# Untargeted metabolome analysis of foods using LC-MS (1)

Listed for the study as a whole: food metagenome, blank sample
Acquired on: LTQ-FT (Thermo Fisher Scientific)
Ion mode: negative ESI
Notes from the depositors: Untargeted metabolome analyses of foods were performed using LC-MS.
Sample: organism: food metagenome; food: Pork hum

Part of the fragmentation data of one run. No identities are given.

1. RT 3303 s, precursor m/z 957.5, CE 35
453.4[103]
454.6[46]
471.5[94]
473.5[351]
474.5[144]
541.5[896]
542.5[346]
544.6[50]
569.8[47]
588.7[49]
613.4[218]
614.4[67]
631.5[799]
632.7[333]
649.5[71]
650.6[106]
749.5[898]
750.6[316]
767.5[162]
768.7[64]
793.4[55]
794.6[41]
811.5[217]
812.5[126]
895.5[852]
896.5[442]
939.5[1000]
940.5[876]

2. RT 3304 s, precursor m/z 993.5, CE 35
957.5[1000]
958.5[129]

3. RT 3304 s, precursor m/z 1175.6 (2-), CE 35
957.5[1000]
958.6[169]
1131.6[37]
1351.6[39]
1393.6[933]
1394.7[159]

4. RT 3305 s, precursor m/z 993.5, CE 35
957.6[1000]

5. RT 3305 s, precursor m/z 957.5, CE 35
309.5[27]
425.5[65]
453.4[135]
471.7[36]
473.7[330]
474.5[130]
496.7[42]
541.5[582]
542.6[273]
543.5[70]
587.4[71]
613.3[156]
614.4[94]
629.3[38]
631.4[672]
632.5[209]
749.5[452]
750.6[253]
767.4[51]
768.6[55]
793.5[50]
794.6[49]
811.5[331]
812.7[91]
895.5[612]
896.6[444]
939.5[1000]
940.5[592]

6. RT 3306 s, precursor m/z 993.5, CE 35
704.0[20]
957.5[1000]
958.6[691]

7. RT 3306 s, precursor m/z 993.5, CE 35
806.6[26]
849.4[34]
957.7[318]
958.6[1000]
959.7[118]

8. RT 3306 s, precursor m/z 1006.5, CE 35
551.4[647]
552.4[1000]
825.2[24]
925.7[56]
926.6[300]

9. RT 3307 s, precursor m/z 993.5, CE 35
957.5[1000]
958.6[179]

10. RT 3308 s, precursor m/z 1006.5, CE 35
551.4[536]
552.4[1000]
865.6[22]
908.6[47]
926.6[287]
975.5[30]

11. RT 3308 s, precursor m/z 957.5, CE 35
425.5[44]
441.5[58]
453.4[139]
465.1[37]
471.3[90]
473.5[301]
474.5[109]
541.5[570]
542.4[177]
570.6[36]
587.5[72]
613.4[269]
614.5[69]
629.7[37]
631.5[544]
632.6[360]
749.5[614]
750.5[277]
767.6[125]
768.6[52]
793.5[54]
811.5[242]
812.4[138]
895.4[550]
896.5[269]
914.9[34]
939.5[1000]
940.5[663]

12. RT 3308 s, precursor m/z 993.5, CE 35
669.4[30]
849.4[58]
936.4[26]
957.6[348]
958.5[1000]
959.5[282]
973.2[53]
976.9[41]

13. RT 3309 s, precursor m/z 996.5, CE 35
886.6[22]
922.4[31]
928.7[24]
951.3[26]
957.6[1000]
958.8[460]
959.6[493]
960.7[130]
977.7[21]

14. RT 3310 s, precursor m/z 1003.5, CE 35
527.8[149]
675.3[211]
777.5[226]
871.7[103]
944.7[199]
981.3[652]
983.3[117]
985.4[1000]

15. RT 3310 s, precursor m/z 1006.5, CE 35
551.4[607]
552.4[1000]
645.5[36]
809.3[28]
926.5[298]
988.1[26]

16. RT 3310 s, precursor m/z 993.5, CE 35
585.0[23]
763.6[21]
849.5[42]
927.7[60]
957.5[517]
958.5[1000]
959.7[249]
978.1[26]

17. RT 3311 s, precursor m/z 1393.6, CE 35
673.5[42]
791.5[36]
817.4[77]
835.5[66]
877.6[161]
923.5[39]
949.5[41]
967.4[97]
991.5[75]
1009.6[95]
1025.5[104]
1033.4[51]
1043.5[86]
1051.5[77]
1085.6[36]
1169.6[170]
1187.5[635]
1205.0[47]
1205.7[638]
1229.5[124]
1231.6[53]
1247.6[666]
1289.5[270]
1291.7[59]
1315.4[62]
1333.6[536]
1351.6[1000]
1375.5[226]

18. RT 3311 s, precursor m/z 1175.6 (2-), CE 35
957.5[1000]
958.6[137]
1393.6[811]
1394.5[199]

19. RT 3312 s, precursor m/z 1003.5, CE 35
478.6[205]
549.5[644]
583.4[292]
809.2[732]
843.2[133]
983.7[552]
985.8[1000]

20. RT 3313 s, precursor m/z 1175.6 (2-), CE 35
957.5[1000]
958.7[176]
1131.5[27]
1393.6[976]
1394.6[195]

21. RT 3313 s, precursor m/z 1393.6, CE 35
673.5[68]
719.3[48]
817.6[49]
835.5[78]
877.5[224]
881.5[43]
925.3[61]
949.5[54]
967.5[150]
991.3[45]
1007.2[46]
1009.3[68]
1025.5[162]
1033.4[78]
1043.7[96]
1051.5[62]
1085.4[41]
1169.5[118]
1187.6[658]
1205.6[618]
1229.5[270]
1231.7[92]
1247.6[796]
1289.6[245]
1309.8[44]
1333.6[553]
1351.7[1000]
1375.5[291]

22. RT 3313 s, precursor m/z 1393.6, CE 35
817.5[82]
835.6[51]
877.6[210]
967.5[147]
991.3[133]
1009.4[90]
1025.6[115]
1033.4[76]
1043.5[79]
1051.6[131]
1169.4[90]
1187.5[472]
1188.7[208]
1205.6[528]
1206.5[247]
1229.6[118]
1230.5[67]
1231.5[69]
1247.5[647]
1248.5[276]
1289.5[263]
1290.5[79]
1333.6[561]
1334.5[236]
1351.5[1000]
1352.6[479]
1375.4[227]
1376.5[108]

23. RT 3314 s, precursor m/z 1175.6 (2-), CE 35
957.5[1000]
958.5[745]
959.5[105]
1393.6[634]
1394.5[766]
1395.6[165]
1980.7[55]

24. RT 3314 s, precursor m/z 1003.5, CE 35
549.6[822]
569.3[115]
631.2[299]
777.5[445]
848.3[107]
927.6[290]
932.5[847]
943.4[273]
944.8[768]
959.9[1000]

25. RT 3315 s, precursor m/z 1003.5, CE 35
355.3[111]
439.3[73]
524.6[126]
662.7[93]
668.3[66]
696.8[57]
836.5[163]
843.4[128]
849.5[139]
865.8[164]
874.1[35]
875.0[59]
918.7[112]
924.5[224]
942.3[35]
943.6[68]
944.6[224]
945.6[266]
951.5[295]
957.7[40]
960.4[167]
968.9[100]
973.3[1000]
985.9[507]

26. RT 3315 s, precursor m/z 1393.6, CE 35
781.7[34]
791.5[39]
817.5[74]
835.4[34]
877.5[128]
919.3[36]
925.5[55]
949.6[51]
967.4[91]
991.4[36]
1007.5[34]
1009.5[65]
1025.6[134]
1033.5[81]
1043.5[95]
1051.5[68]
1085.7[51]
1169.6[104]
1187.6[486]
1205.7[597]
1229.6[240]
1231.6[76]
1247.5[637]
1289.5[216]
1291.5[39]
1333.6[757]
1351.6[1000]
1375.5[269]

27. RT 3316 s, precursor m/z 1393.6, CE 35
782.0[95]
791.4[85]
877.3[144]
878.7[155]
967.3[130]
992.3[163]
1033.4[102]
1043.4[100]
1169.5[131]
1170.5[158]
1187.5[342]
1188.6[664]
1205.6[390]
1206.6[586]
1229.6[150]
1230.5[142]
1231.7[148]
1232.6[102]
1247.6[478]
1248.6[539]
1289.7[266]
1290.5[273]
1333.6[492]
1334.6[460]
1351.6[842]
1352.7[1000]
1375.6[312]
1376.6[247]

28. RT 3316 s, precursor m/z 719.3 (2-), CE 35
675.1[36]
695.9[25]
698.0[21]
701.5[34]
827.6[24]
1393.6[1000]

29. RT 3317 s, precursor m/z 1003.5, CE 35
530.5[126]
551.3[116]
571.5[495]
730.8[133]
806.7[315]
848.2[266]
859.1[284]
860.7[214]
885.5[281]
914.6[411]
924.6[254]
928.4[165]
931.4[215]
932.3[159]
933.6[378]
944.3[291]
945.0[500]
945.8[317]
950.2[203]
960.6[207]
964.5[711]
974.6[194]
982.4[499]
986.1[1000]
986.8[619]

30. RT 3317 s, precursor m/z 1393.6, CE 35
791.4[111]
817.7[113]
877.5[298]
878.6[99]
949.5[108]
967.4[103]
1009.3[104]
1025.5[115]
1026.6[197]
1033.5[109]
1043.7[103]
1170.7[119]
1187.6[398]
1188.6[512]
1205.5[561]
1206.5[411]
1229.5[157]
1232.6[96]
1247.5[517]
1248.6[571]
1289.4[291]
1290.4[298]
1333.5[410]
1334.7[430]
1351.5[994]
1352.6[1000]
1375.4[191]
1376.5[269]

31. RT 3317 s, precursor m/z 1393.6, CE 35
818.5[44]
877.5[88]
878.5[153]
967.4[41]
968.5[115]
992.5[46]
1010.7[50]
1026.5[75]
1034.5[81]
1044.6[76]
1052.6[76]
1170.5[136]
1187.7[93]
1188.6[418]
1205.6[79]
1206.6[424]
1207.5[50]
1230.5[129]
1232.5[74]
1248.4[561]
1249.5[64]
1290.5[178]
1334.6[448]
1335.7[93]
1352.5[1000]
1353.7[121]
1376.0[45]
1376.6[166]

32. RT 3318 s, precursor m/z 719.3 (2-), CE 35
629.3[20]
675.1[36]
696.2[99]
700.3[27]
701.1[29]
1025.7[22]
1393.6[1000]

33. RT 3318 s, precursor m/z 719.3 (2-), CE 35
675.3[49]
696.2[63]
1393.6[1000]
1394.7[68]

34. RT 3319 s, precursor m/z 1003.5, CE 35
330.3[77]
551.3[223]
586.5[485]
648.3[182]
651.4[325]
664.4[675]
704.5[150]
730.8[59]
782.7[119]
820.8[154]
842.6[83]
849.8[261]
859.1[106]
942.3[780]
945.5[59]
970.8[288]
973.0[610]
973.8[107]
982.8[166]
985.9[1000]
986.8[167]
989.0[89]

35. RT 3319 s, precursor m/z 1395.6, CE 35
877.5[77]
878.6[94]
968.6[93]
1010.4[74]
1026.6[82]
1034.3[77]
1044.6[72]
1051.4[54]
1170.6[79]
1187.5[136]
1188.6[429]
1189.4[88]
1205.8[87]
1206.6[395]
1207.6[113]
1230.4[163]
1232.2[96]
1247.6[106]
1248.5[657]
1249.5[157]
1290.4[234]
1291.5[87]
1334.5[558]
1335.5[114]
1352.6[1000]
1353.5[332]
1376.5[240]
1377.6[94]

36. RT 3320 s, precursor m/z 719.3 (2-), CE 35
675.3[70]
696.4[53]
701.2[26]
1393.7[1000]

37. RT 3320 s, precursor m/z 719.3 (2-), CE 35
675.3[36]
696.3[63]
1393.6[1000]
1394.8[49]

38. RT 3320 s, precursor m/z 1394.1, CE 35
587.4[37]
781.6[76]
817.5[72]
835.6[54]
877.6[156]
919.4[44]
967.6[60]
991.4[74]
1009.4[106]
1025.5[76]
1033.3[86]
1043.5[105]
1051.6[99]
1085.5[64]
1169.5[138]
1187.6[508]
1205.5[718]
1223.6[38]
1229.6[170]
1231.6[104]
1247.0[76]
1247.6[514]
1289.4[205]
1291.6[56]
1309.7[48]
1333.5[471]
1351.5[1000]
1375.4[241]

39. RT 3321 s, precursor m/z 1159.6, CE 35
587.4[32]
605.5[76]
631.6[23]
719.5[92]
749.4[55]
763.6[82]
809.5[27]
851.5[61]
863.4[27]
869.6[26]
871.6[70]
881.6[51]
907.5[90]
913.7[21]
925.5[282]
949.6[58]
967.6[502]
995.5[110]
1009.6[183]
1013.6[183]
1031.6[55]
1099.5[735]
1117.5[1000]

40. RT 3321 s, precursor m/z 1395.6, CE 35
818.5[54]
836.0[65]
877.4[66]
878.6[153]
968.6[91]
992.4[61]
1026.5[65]
1034.3[92]
1044.7[81]
1052.5[71]
1170.5[146]
1187.6[96]
1188.5[455]
1205.6[74]
1206.5[388]
1207.6[56]
1230.5[153]
1232.6[117]
1247.7[116]
1248.5[508]
1290.6[121]
1291.5[60]
1334.6[397]
1335.7[81]
1352.5[1000]
1353.7[99]
1376.4[240]
1377.5[52]

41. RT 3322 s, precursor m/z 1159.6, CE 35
605.5[47]
631.5[47]
719.5[112]
749.4[72]
763.4[118]
764.4[46]
809.7[43]
845.5[35]
871.5[71]
881.5[47]
907.6[89]
923.5[50]
924.7[38]
925.5[256]
926.4[135]
949.5[35]
967.5[485]
968.5[165]
995.6[94]
996.7[39]
1009.5[250]
1010.6[93]
1013.5[140]
1014.7[66]
1099.6[849]
1100.6[340]
1117.6[1000]
1118.6[495]

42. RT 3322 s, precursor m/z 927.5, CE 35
457.6[24]
473.5[61]
482.3[33]
525.7[26]
527.6[23]
541.3[69]
571.4[108]
587.6[36]
589.4[185]
613.1[25]
631.5[108]
639.5[24]
657.5[175]
685.4[73]
701.6[35]
747.6[1000]
751.5[26]
765.4[204]
829.7[33]
834.6[50]
865.6[188]
883.8[31]
888.1[39]
909.6[127]

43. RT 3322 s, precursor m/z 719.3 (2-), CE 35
675.3[33]
696.3[102]
1393.6[1000]
1394.6[88]

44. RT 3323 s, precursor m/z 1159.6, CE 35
473.4[47]
587.4[30]
605.5[61]
631.6[26]
719.5[105]
749.5[44]
763.5[124]
767.6[38]
809.6[38]
849.7[24]
851.3[78]
852.0[25]
869.5[32]
871.6[86]
881.5[46]
891.6[63]
907.4[69]
925.4[422]
949.6[84]
967.6[437]
977.6[31]
995.5[65]
1009.6[291]
1013.6[139]
1031.5[60]
1055.5[40]
1099.6[895]
1117.5[1000]

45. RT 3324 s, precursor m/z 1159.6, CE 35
605.6[80]
719.5[54]
749.5[70]
763.6[138]
764.5[40]
809.5[43]
851.7[75]
863.6[49]
871.6[135]
881.6[58]
907.4[95]
908.4[65]
923.6[44]
925.5[340]
926.5[94]
949.5[80]
950.6[49]
967.5[520]
968.6[216]
995.5[54]
1009.6[261]
1010.5[90]
1013.5[257]
1014.6[96]
1099.5[913]
1100.6[481]
1117.6[1000]
1118.5[590]

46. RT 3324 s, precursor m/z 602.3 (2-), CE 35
549.2[32]
558.3[64]
579.3[1000]
583.3[22]
1099.6[70]

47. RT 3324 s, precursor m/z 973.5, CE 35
421.3[21]
469.5[26]
471.7[27]
489.5[121]
511.3[20]
541.6[120]
543.5[22]
557.5[204]
571.4[79]
585.6[34]
603.4[74]
613.3[24]
629.5[93]
631.6[40]
647.5[223]
707.4[35]
749.5[36]
765.4[99]
767.1[34]
811.6[57]
827.7[41]
874.1[21]
911.6[1000]
912.7[47]
929.6[91]
934.1[35]
954.9[243]
955.6[474]

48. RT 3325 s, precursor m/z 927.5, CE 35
437.3[324]
541.7[261]
747.6[554]
765.8[491]
779.4[1000]
829.9[579]

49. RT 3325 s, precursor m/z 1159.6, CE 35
473.3[70]
587.4[37]
605.4[100]
631.6[40]
719.5[67]
749.6[39]
763.4[114]
785.5[36]
809.5[21]
851.5[50]
863.7[67]
869.5[23]
871.7[48]
881.5[43]
895.5[20]
907.5[79]
923.5[44]
925.6[284]
949.4[41]
967.6[511]
995.6[112]
1009.6[185]
1013.5[159]
1031.4[39]
1099.6[878]
1117.6[1000]

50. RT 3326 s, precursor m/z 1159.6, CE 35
605.6[46]
719.4[49]
749.6[60]
763.5[105]
764.4[64]
851.3[58]
871.5[61]
881.5[43]
891.8[41]
907.5[65]
908.4[40]
923.6[41]
925.4[268]
926.6[117]
949.5[58]
950.5[48]
967.5[531]
968.5[170]
995.6[79]
1009.5[211]
1010.6[85]
1013.5[155]
1014.6[41]
1031.6[50]
1099.6[780]
1100.5[353]
1117.5[1000]
1118.6[377]

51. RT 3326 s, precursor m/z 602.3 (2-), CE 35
473.6[24]
526.3[24]
529.8[25]
539.5[32]
549.2[60]
558.3[236]
562.6[31]
564.3[29]
565.5[40]
572.3[46]
572.9[29]
579.2[1000]
583.8[41]
584.6[27]
1099.5[123]
